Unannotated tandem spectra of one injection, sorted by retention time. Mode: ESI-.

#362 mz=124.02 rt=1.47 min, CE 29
m/z          intensité
123.82       0.38
105.90       0.06
104.86       0.19
103.76       0.09
92.77        0.02
91.74        0.03
79.83        0.49
79.21        0.33
61.61        1.00
60.66        0.02
59.78        0.01

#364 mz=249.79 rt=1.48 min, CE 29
m/z          intensité
205.85       1.00

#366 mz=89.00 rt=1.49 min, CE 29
m/z          intensité
88.78        1.00
74.89        0.01

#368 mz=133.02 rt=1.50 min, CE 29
m/z          intensité
132.89       1.00
131.79       0.01

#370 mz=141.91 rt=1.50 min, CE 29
m/z          intensité
142.02       0.01
133.52       0.01
132.84       0.03
119.98       1.00

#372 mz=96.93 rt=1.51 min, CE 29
m/z          intensité
96.77        1.00
52.81        0.02

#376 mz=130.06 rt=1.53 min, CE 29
m/z          intensité
129.88       1.00
84.76        0.02

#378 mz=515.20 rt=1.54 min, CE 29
m/z          intensité
497.10       0.02
395.18       0.04
354.22       0.05
353.14       0.28
342.11       0.03
341.15       0.19
335.02       0.01
324.17       0.13
323.04       1.00
192.00       0.02
190.95       0.24
178.92       0.03
160.97       0.02

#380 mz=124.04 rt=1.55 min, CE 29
m/z          intensité
123.89       0.44
105.87       0.05
104.92       0.21
103.77       0.08
92.86        0.03
91.83        0.06
79.67        0.81
61.71        1.00
60.69        0.01
59.72        0.02

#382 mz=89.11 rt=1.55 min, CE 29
m/z          intensité
74.83        1.00

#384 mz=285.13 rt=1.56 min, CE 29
m/z          intensité
225.05       0.03
181.07       0.01
164.78       0.05
162.90       0.03
153.96       0.06
152.84       1.00
151.86       0.17
150.90       0.02
108.88       0.04
107.77       0.02

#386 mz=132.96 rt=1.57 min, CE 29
m/z          intensité
132.90       1.00
114.91       0.01

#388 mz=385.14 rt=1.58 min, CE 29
m/z          intensité
265.05       0.01
222.95       1.00

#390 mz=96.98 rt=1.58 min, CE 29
m/z          intensité
96.76        1.00
78.92        0.01
52.62        0.03

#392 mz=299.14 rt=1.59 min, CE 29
m/z          intensité
136.78       1.00
92.84        0.01

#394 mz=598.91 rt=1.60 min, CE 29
m/z          intensité
299.10       1.00

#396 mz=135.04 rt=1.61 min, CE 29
m/z          intensité
134.98       0.07
133.88       1.00

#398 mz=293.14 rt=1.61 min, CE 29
m/z          intensité
179.00       0.03
172.94       0.07
160.71       0.01
142.98       0.02
131.96       0.08
130.89       1.00
118.88       0.04
112.89       0.04
100.70       0.04
88.81        0.03

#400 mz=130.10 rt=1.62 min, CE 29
m/z          intensité
129.93       1.00
84.80        0.02

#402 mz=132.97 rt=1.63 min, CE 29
m/z          intensité
132.90       1.00
114.86       0.02

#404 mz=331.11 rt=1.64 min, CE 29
m/z          intensité
314.08       0.14
312.97       1.00
287.04       0.03
211.01       0.09
192.93       0.02
180.79       0.05
178.83       0.02
169.97       0.02
168.94       0.27
167.88       0.65
166.87       0.13
150.96       0.02
149.90       0.05
124.78       0.18

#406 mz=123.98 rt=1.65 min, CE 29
m/z          intensité
123.91       0.35
105.86       0.05
104.88       0.15
103.82       0.06
92.71        0.02
91.73        0.05
90.79        0.02
79.78        0.64
79.14        0.17
61.63        1.00
59.81        0.04

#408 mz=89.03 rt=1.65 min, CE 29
m/z          intensité
88.83        1.00
87.89        0.27

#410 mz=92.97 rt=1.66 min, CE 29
m/z          intensité
92.81        1.00
91.96        0.12

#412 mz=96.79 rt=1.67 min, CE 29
m/z          intensité
96.70        1.00
52.83        0.03

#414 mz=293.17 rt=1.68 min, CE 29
m/z          intensité
275.00       0.03
248.74       0.07
236.07       0.03
180.16       0.03
172.93       0.11
160.95       0.03
142.90       0.03
131.88       0.07
130.91       1.00
118.94       0.02
114.87       0.02
112.82       0.05
100.78       0.05
84.88        0.02

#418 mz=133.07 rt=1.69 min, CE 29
m/z          intensité
132.90       1.00
114.98       0.02

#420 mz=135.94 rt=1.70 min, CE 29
m/z          intensité
135.88       1.00
116.83       0.02
105.94       0.01
90.78        0.02

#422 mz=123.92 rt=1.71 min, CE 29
m/z          intensité
123.81       0.32
105.93       0.03
104.88       0.18
103.85       0.09
92.71        0.06
91.81        0.06
90.76        0.01
79.85        0.56
79.20        0.26
61.71        1.00
59.70        0.04

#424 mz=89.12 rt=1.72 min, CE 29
m/z          intensité
88.79        1.00
75.96        0.01
74.89        0.01
70.96        0.01

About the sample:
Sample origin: Nicotiana tabacum
Material: leaf
Method: LC-MS negative ion mode, Thermo LTQ
Strain: White Burley
Project: M-CMV infected Nicotiana tabacum
